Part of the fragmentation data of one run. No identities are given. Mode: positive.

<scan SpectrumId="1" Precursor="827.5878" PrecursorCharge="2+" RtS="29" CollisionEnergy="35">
<MZ>136.0282 161.9159 162.3025 173.4531 173.4637 174.8051 176.4841 178.4368 193.4755 300.0669 314.3258 327.7102 528.4631 547.5561 576.6361 652.8045 776.9005 1259.1846 1472.0852 1609.1085</MZ>
<h>6 8 7 27 100 7 8 7 8 7 7 8 8 9 10 9 10 10 9 14</h>
</scan>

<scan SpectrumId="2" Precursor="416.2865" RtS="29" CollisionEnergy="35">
<MZ>89.0817 133.0858 153.9679 163.9135 184.1601 224.8786 225.8079 252.9286 265.2784 358.4417</MZ>
<h>65 100 61 72 62 67 64 69 72 66</h>
</scan>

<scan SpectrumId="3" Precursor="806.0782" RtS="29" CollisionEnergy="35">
<MZ>89.0595 99.8677 107.9522 121.8668 133.0858 134.0891 136.0235 177.1127 235.7430 241.2160 375.6619 433.1120 530.9550</MZ>
<h>85 40 37 42 100 58 53 69 70 74 62 75 63</h>
</scan>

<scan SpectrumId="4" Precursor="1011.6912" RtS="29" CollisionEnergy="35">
<MZ>113.8395 121.1337 128.0543 133.0860 145.8904 160.8287 204.0776 223.8470 277.2967 366.1609 782.1626 863.0187</MZ>
<h>63 55 64 63 57 66 74 67 68 75 83 100</h>
</scan>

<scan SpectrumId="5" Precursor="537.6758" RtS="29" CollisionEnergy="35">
<MZ>77.0624 89.0595 137.1672 146.0787 174.1017 182.0502 196.9706 257.9580 266.1738 278.8101 321.0591 405.1399 501.5597</MZ>
<h>31 100 34 36 31 34 32 36 40 44 41 36 39</h>
</scan>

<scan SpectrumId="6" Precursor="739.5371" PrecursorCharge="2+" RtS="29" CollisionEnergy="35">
<MZ>130.4629 147.3365 147.3461 147.3550 147.3656 147.3748 173.4588 175.1479 306.1543 441.3183 530.3239 625.7809 655.2285</MZ>
<h>10 18 20 46 24 16 100 14 19 16 15 15 17</h>
</scan>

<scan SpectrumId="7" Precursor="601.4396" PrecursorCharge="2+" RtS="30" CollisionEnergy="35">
<MZ>123.4048 133.0856 133.0907 133.6960 163.7096 173.4571 173.4667 177.1119 208.4518 224.4652 265.3157 360.6227 410.7313 417.2584 603.4089 675.0975 677.5803 831.5460</MZ>
<h>8 48 11 8 9 100 44 21 11 12 10 11 15 13 15 12 13 12</h>
</scan>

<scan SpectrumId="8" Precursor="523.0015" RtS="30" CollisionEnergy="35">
<MZ>89.0595 107.9040 133.0858 363.1243 507.4173</MZ>
<h>95 47 100 54 58</h>
</scan>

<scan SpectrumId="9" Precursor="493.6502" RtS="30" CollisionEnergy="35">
<MZ>71.0826 72.9507 78.8942 89.0595 99.0905 133.0858 138.9409 153.8816 207.8989 393.2984 411.4152</MZ>
<h>57 42 47 100 49 52 51 51 51 65 53</h>
</scan>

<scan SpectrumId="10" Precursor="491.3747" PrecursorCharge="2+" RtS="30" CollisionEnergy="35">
<MZ>133.0858 147.3354 147.3466 147.3559 147.3658 147.3748 147.3855 173.4598 177.1119 183.0820 221.1380 245.4875 288.9215 304.6508 318.7152 319.5568 409.8779 424.8398 493.4114 615.9664 691.5760 863.6920</MZ>
<h>54 15 15 48 28 20 15 100 27 15 17 16 19 13 15 14 13 17 16 16 15 16</h>
</scan>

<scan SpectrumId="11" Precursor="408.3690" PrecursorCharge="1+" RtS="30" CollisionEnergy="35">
<MZ>70.9778 78.9122 89.0597 107.8811 130.1346 133.0858 143.1294 160.8340 195.1218 196.1246 242.0891</MZ>
<h>65 63 100 58 54 76 61 69 62 87 55</h>
</scan>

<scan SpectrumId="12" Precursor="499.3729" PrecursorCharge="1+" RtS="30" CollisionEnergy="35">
<MZ>89.0596 133.0857 164.9203 222.1033 294.8784 362.8639</MZ>
<h>93 92 84 47 100 66</h>
</scan>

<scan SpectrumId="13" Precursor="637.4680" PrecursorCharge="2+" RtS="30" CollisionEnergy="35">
<MZ>125.1414 133.0857 141.4182 149.2898 173.4546 173.4637 207.6271 241.2398 363.3769 432.9408 485.8148 540.7558 573.6997 647.4351 706.8774 740.3316 912.6820 1015.3087</MZ>
<h>12 15 13 13 20 100 14 14 16 17 18 16 19 16 20 18 19 18</h>
</scan>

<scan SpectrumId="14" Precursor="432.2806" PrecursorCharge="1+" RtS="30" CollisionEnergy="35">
<MZ>89.0595 164.9207 208.2660 237.9434 245.8877 306.8521 327.9036 416.2592</MZ>
<h>83 81 80 100 68 81 72 70</h>
</scan>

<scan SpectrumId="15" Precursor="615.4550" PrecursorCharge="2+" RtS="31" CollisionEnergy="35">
<MZ>116.2374 127.4801 133.0858 135.7196 147.3270 147.3363 147.3447 147.3559 147.3657 147.3749 153.1335 173.4564 173.4656 213.3557 253.4947 264.7180 361.0710 363.7498 617.4596 635.7036 692.2262 801.0414</MZ>
<h>17 18 54 21 25 30 37 91 67 43 21 100 81 28 25 29 28 27 30 35 27 28</h>
</scan>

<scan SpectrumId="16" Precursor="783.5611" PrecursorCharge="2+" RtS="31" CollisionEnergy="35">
<MZ>139.9753 160.5978 167.3165 173.4632 183.2749 184.0952 208.3275 244.8398 306.4964 716.4717 1329.5233 1383.7621 1521.0564</MZ>
<h>9 11 11 100 10 11 12 10 12 20 18 16 15</h>
</scan>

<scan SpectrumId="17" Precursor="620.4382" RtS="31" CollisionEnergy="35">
<MZ>80.0592 83.0503 89.0595 133.0858 177.1122 186.9855 233.1895 248.7390 277.2161 304.3258 603.4109 620.4405</MZ>
<h>13 14 39 20 14 14 22 17 39 16 44 100</h>
</scan>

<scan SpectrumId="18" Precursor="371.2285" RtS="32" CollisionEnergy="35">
<MZ>71.0853 73.9881 89.0596 101.0596 107.9624 111.0441 129.0547 147.0651 213.1458 339.9065 345.8711</MZ>
<h>73 58 82 100 51 70 81 73 61 59 55</h>
</scan>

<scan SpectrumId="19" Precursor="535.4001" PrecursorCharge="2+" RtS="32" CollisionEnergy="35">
<MZ>103.1797 104.9307 107.5594 109.1947 115.5843 125.9732 127.0466 127.9152 133.0857 134.0892 149.1344 160.0172 173.4543 173.4638 177.1119 195.7731 274.6808 351.7002 424.3398 622.6442 767.4866 785.2219</MZ>
<h>4 5 5 5 5 6 6 6 38 5 6 6 25 100 14 8 7 7 8 8 11 10</h>
</scan>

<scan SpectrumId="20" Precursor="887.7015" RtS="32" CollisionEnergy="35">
<MZ>94.8888 97.9263 100.8523 109.0442 117.0912 120.9870 133.0858 247.9670 278.1761 301.8132 502.0359 803.9692</MZ>
<h>27 28 26 25 31 32 100 46 41 47 49 51</h>
</scan>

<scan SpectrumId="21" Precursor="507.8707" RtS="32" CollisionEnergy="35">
<MZ>71.0854 80.9676 89.0596 133.0859 153.1579 174.0831 182.8883 248.2982 283.0562 356.4207 415.4103 446.2152 478.3979</MZ>
<h>39 36 100 60 32 30 33 35 33 33 37 37 34</h>
</scan>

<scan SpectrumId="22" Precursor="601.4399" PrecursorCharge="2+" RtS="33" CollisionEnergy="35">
<MZ>119.8012 121.1462 126.7645 133.0858 134.3279 151.7372 164.0403 173.4538 173.4634 177.1120 199.0512 273.5378 561.8979 562.8953 603.4080 610.2082 667.1097 701.0189</MZ>
<h>7 7 8 35 9 8 9 20 100 9 9 9 12 10 15 12 11 12</h>
</scan>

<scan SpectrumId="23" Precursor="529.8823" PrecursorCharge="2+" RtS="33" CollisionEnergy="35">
<MZ>105.4613 109.9014 133.0859 134.1245 160.1197 173.4557 173.4654 182.7300 219.7050 267.1908 319.3030 597.0259 611.2869 619.3534 804.1791</MZ>
<h>13 13 32 19 24 82 100 20 22 23 22 22 28 24 22</h>
</scan>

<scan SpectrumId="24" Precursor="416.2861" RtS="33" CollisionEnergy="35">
<MZ>89.0597 133.0855 160.0068 259.2167 349.6804 405.3971</MZ>
<h>76 100 79 76 64 79</h>
</scan>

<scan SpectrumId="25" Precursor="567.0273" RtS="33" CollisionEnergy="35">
<MZ>89.0594 110.9207 116.1314 133.0859 157.9906 179.0124 294.8778 356.3918 410.4347 426.5102 505.4656</MZ>
<h>100 60 59 76 57 59 77 60 77 64 73</h>
</scan>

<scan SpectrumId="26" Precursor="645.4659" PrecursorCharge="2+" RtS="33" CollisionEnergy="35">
<MZ>115.6375 118.9371 120.7045 121.3423 125.4602 142.0533 164.9202 173.4557 173.4654 177.1124 184.1090 196.6306 205.3067 346.6743 370.2388 468.9687 647.4543 692.2165</MZ>
<h>19 16 17 20 20 21 23 90 100 27 21 29 22 28 29 24 30 27</h>
</scan>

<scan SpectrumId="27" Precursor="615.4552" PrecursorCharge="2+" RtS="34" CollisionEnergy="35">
<MZ>119.2837 121.5952 132.2890 133.0857 173.4568 173.4663 197.0612 220.2772 239.7085 243.9480 267.9354 283.6100 285.7751 510.4590 533.3286 617.4575</MZ>
<h>10 10 10 30 100 63 12 12 13 13 12 12 12 13 16 29</h>
</scan>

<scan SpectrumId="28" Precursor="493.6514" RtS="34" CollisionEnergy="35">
<MZ>72.9642 133.0860 134.0895 197.9475 202.9881 203.1219 251.0302 336.7951 364.7651 388.4593</MZ>
<h>54 100 66 58 59 62 63 70 62 65</h>
</scan>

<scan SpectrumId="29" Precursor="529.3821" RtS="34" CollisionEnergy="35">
<MZ>89.0595 133.0858 235.7862 299.9236</MZ>
<h>100 47 32 31</h>
</scan>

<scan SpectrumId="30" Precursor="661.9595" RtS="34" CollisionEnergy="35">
<MZ>89.0595 112.8482 177.1122 231.2940 255.7657 402.3322 416.2259</MZ>
<h>100 33 45 36 30 37 37</h>
</scan>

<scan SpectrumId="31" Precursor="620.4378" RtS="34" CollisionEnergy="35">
<MZ>78.0082 87.0439 89.0596 133.0855 134.9572 214.8125 233.1895 277.2155 294.1048 374.4402 376.0301 403.9605 420.1919 603.4084 620.4407</MZ>
<h>18 31 69 58 18 21 31 37 19 20 20 20 28 62 100</h>
</scan>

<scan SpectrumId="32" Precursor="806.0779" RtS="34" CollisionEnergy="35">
<MZ>89.0596 105.0698 133.0857 136.8290 163.0952 266.9421 499.6738</MZ>
<h>100 59 92 57 71 77 98</h>
</scan>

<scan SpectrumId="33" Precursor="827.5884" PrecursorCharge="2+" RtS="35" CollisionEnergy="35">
<MZ>138.4000 143.2687 152.1498 164.7227 168.9079 170.4730 173.4556 173.4651 222.9389 380.6103 483.8700 540.5611 720.1511 1115.6476 1453.7491 1608.1925</MZ>
<h>15 20 18 16 18 18 66 100 17 22 22 23 22 28 25 24</h>
</scan>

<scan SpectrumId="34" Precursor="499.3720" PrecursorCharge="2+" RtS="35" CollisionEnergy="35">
<MZ>133.0854 147.3354 147.3444 147.3549 147.3640 147.3749 151.6899 165.6575 166.1071 173.4566 173.4658 245.7800 262.8898 298.8668 308.4717 310.3983 328.2055 362.8649 385.9947 439.4472 512.9641 551.4725</MZ>
<h>41 36 31 81 58 39 24 27 24 100 63 24 27 26 34 25 27 36 29 27 25 30</h>
</scan>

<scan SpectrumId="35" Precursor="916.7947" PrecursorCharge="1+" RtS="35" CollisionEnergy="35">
<MZ>117.9509 136.0427 172.1293 180.0987 202.8236 230.2736 277.2157 371.1148 589.4859 615.5037 672.1224 788.3902</MZ>
<h>51 60 62 70 68 79 87 80 100 90 75 89</h>
</scan>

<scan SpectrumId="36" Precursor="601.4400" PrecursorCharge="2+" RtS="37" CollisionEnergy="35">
<MZ>116.0125 133.0857 147.5903 148.8955 150.9981 173.4590 177.1118 202.5975 250.4964 287.5865 417.2588 454.0006 506.7220 585.4503 603.4091 770.0481 807.3359</MZ>
<h>7 43 8 9 8 100 21 9 10 10 15 11 10 14 14 11 10</h>
</scan>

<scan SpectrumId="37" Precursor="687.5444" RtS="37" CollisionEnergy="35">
<MZ>83.0496 85.9208 89.0596 93.9920 133.0858 177.1120 194.9180 240.0487 281.8132 328.0478 387.0039 424.1665 425.1866 518.1015 687.5505</MZ>
<h>29 34 100 32 94 37 35 30 33 31 34 39 37 36 41</h>
</scan>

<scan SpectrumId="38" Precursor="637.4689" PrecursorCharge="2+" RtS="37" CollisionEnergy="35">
<MZ>119.4076 119.7334 120.5707 123.8102 133.0858 156.0572 172.7770 173.4541 173.4637 213.3556 236.0158 256.3768 259.0422 485.6711</MZ>
<h>8 7 7 7 10 9 8 23 100 10 9 10 9 10</h>
</scan>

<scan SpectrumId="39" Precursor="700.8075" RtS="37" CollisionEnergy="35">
<MZ>89.0602 133.0866 150.0126 177.1133 280.8835 289.1056 371.7823 384.0138 413.8801 553.2652 593.9560 683.5353</MZ>
<h>100 68 29 31 23 27 26 27 23 28 25 44</h>
</scan>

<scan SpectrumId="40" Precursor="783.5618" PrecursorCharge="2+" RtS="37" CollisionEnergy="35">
<MZ>131.7464 133.0855 134.7972 137.4584 141.2538 154.3869 173.4539 173.4632 179.0304 254.6106 266.4092 387.4083 866.8592 894.9708 933.3100 1126.0912 1403.7975 1493.4392 1544.3297</MZ>
<h>10 10 10 10 9 10 25 100 11 13 11 14 13 13 13 14 15 16 15</h>
</scan>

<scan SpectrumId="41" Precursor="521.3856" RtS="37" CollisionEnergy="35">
<MZ>70.4628 72.2091 74.1682 78.4630 89.0596 100.1579 102.4366 173.4631 192.7515 205.1839 218.4624 221.2774 237.5124</MZ>
<h>7 8 7 7 14 8 8 100 9 8 8 9 8</h>
</scan>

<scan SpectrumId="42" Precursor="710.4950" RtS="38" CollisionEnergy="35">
<MZ>87.0444 89.0601 133.0865 144.8804 179.2326 201.8226 226.7726 337.0718 386.9875 398.8051 448.7344 521.1071</MZ>
<h>79 89 100 44 40 39 39 39 44 44 45 55</h>
</scan>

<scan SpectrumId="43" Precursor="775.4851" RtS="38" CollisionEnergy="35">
<MZ>89.0597 120.9702 129.9096 133.0855 201.9814 309.1898 579.6207</MZ>
<h>82 54 54 65 72 100 90</h>
</scan>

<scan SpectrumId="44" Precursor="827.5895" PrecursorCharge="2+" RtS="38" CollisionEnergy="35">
<MZ>140.9142 165.2460 173.4622 180.0312 194.0689 224.7311 236.1249 324.5547 404.4953 449.6239 575.1118 789.8289 1430.8577</MZ>
<h>6 6 100 6 7 7 7 7 7 7 8 8 9</h>
</scan>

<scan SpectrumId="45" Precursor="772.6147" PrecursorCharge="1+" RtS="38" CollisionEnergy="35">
<MZ>89.0596 98.9006 103.0389 108.0338 115.8725 118.9580 119.8968 122.8678 130.0435 133.0860 138.0281 138.8645 150.9702 225.0566 259.1767 266.2338 278.7276 344.3671 369.2527 384.9657 467.5321 481.7032</MZ>
<h>92 55 78 56 61 55 65 76 68 86 73 60 78 89 100 76 86 86 81 89 85 88</h>
</scan>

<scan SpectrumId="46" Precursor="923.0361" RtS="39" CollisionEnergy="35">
<MZ>116.1048 118.9574 133.0857 154.0673 173.9943 244.1904 271.8813 310.6721 410.8008 558.6048 605.7848 750.2128</MZ>
<h>25 23 100 28 30 37 36 36 46 44 35 55</h>
</scan>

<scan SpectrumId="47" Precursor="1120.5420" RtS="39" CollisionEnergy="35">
<MZ>211.0311 215.0829 223.0648 226.2722 457.8689 545.1974 578.5946 695.3502 876.3508</MZ>
<h>81 80 84 88 89 99 93 94 100</h>
</scan>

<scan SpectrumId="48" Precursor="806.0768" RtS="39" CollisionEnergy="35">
<MZ>89.0596 102.8507 133.0859 136.0416 156.8877 174.0915 253.8137 286.7475 303.9882 340.0290 378.0182 412.3824 428.2188 617.7398 632.1647</MZ>
<h>97 33 100 49 50 54 61 73 55 67 61 67 68 74 67</h>
</scan>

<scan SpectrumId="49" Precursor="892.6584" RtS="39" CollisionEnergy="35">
<MZ>93.9386 131.0470 132.8864 133.0858 258.2671 325.0066 363.1393 540.9875 628.3428 783.7990</MZ>
<h>48 58 54 94 84 91 81 94 100 99</h>
</scan>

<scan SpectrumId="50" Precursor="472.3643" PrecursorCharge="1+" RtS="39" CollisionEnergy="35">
<MZ>89.0596 94.8653 133.0853 165.0797 303.0428 314.1753 404.4396</MZ>
<h>75 78 100 85 84 87 77</h>
</scan>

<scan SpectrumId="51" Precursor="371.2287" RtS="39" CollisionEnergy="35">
<MZ>71.0854 90.9768 93.1032 111.0440 129.0544 133.0855 147.0647 209.2094 325.6623</MZ>
<h>98 68 67 84 100 68 78 66 59</h>
</scan>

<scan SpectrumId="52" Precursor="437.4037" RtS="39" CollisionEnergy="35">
<MZ>164.9203 232.9081 300.8967</MZ>
<h>100 40 41</h>
</scan>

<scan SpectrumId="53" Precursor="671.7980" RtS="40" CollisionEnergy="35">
<MZ>87.0441 89.0596 104.8970 132.1259 133.0859 514.0632 604.1658 620.8771</MZ>
<h>43 100 29 37 55 35 34 39</h>
</scan>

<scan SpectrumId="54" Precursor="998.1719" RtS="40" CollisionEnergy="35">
<MZ>159.0791 175.1858 280.3129 469.5683 542.4287 768.5152 927.6133</MZ>
<h>61 100 71 96 79 96 91</h>
</scan>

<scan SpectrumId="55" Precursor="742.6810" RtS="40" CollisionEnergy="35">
<MZ>91.9334 110.0169 116.0920 213.8792 228.2710 256.1788 311.2941 616.4811 705.4999</MZ>
<h>40 50 52 65 73 64 100 75 80</h>
</scan>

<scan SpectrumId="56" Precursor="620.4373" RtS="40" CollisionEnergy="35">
<MZ>87.0438 89.0595 121.0647 125.0159 133.0858 177.1122 223.0785 233.1889 266.3265 277.2160 295.6868 351.9541 355.7592 395.7963 491.2862 603.4092 620.4407</MZ>
<h>22 34 22 18 25 21 16 27 17 25 16 19 18 17 17 35 100</h>
</scan>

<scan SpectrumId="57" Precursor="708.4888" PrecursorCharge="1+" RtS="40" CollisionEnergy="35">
<MZ>82.0574 89.0602 133.0869 141.9455 220.1707 227.2018 233.1917 233.9813 240.9625 277.2185 385.7238 401.2503 413.0961 439.2050 483.7469 495.2698 551.3336 607.3966 614.8395 663.4593 701.1292 708.4983</MZ>
<h>9 21 12 9 10 15 11 9 9 16 10 10 11 19 11 46 36 31 11 54 10 100</h>
</scan>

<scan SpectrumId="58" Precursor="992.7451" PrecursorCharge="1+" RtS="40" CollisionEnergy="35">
<MZ>98.9992 124.0957 132.8411 196.7644 306.3178 435.2915 614.9382 821.7961</MZ>
<h>48 61 58 70 88 95 94 100</h>
</scan>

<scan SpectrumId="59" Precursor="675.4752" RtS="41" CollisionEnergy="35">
<MZ>89.0597 89.8673 133.0858 164.8674 166.0630 169.8132 177.1121 287.7278 424.7155 444.3565</MZ>
<h>81 45 100 53 52 44 65 48 58 51</h>
</scan>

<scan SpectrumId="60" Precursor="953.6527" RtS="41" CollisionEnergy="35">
<MZ>116.0610 118.1431 205.8223 286.9128 288.2999 468.2017 900.1395</MZ>
<h>67 52 79 83 84 81 100</h>
</scan>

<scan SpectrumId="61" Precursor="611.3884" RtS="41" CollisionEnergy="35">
<MZ>87.0439 89.0595 97.0070 148.8919 178.2052 243.2863 259.0337 291.2503</MZ>
<h>58 100 52 62 55 54 61 52</h>
</scan>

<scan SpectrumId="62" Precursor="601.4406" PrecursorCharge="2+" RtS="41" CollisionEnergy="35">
<MZ>133.0857 134.0891 135.3239 136.9673 160.2949 173.4603 177.1120 205.7718 282.4745 314.3131 341.5001 417.2593 523.1357 752.3056 835.5773</MZ>
<h>39 6 6 6 6 100 13 7 8 9 10 19 9 8 8</h>
</scan>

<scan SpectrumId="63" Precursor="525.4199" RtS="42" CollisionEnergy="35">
<MZ>73.0285 85.0068 89.0597 133.0859 158.8361 164.9206 199.1253 222.9922 223.0154 225.2861 232.1632 286.7717 303.3517 306.8525 374.4408 467.3102 478.7142</MZ>
<h>39 37 100 66 34 87 42 43 41 39 37 36 41 48 37 37 37</h>
</scan>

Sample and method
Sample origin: Homo sapiens
MS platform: Obitrap ID-X Tribrid
Study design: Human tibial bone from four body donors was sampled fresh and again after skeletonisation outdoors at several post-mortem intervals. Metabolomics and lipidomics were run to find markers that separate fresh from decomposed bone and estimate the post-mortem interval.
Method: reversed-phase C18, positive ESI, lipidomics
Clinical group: deceased body donor
Material: tibial bone
Decomposition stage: Skeletonised
Time: 834 days post-mortem
Data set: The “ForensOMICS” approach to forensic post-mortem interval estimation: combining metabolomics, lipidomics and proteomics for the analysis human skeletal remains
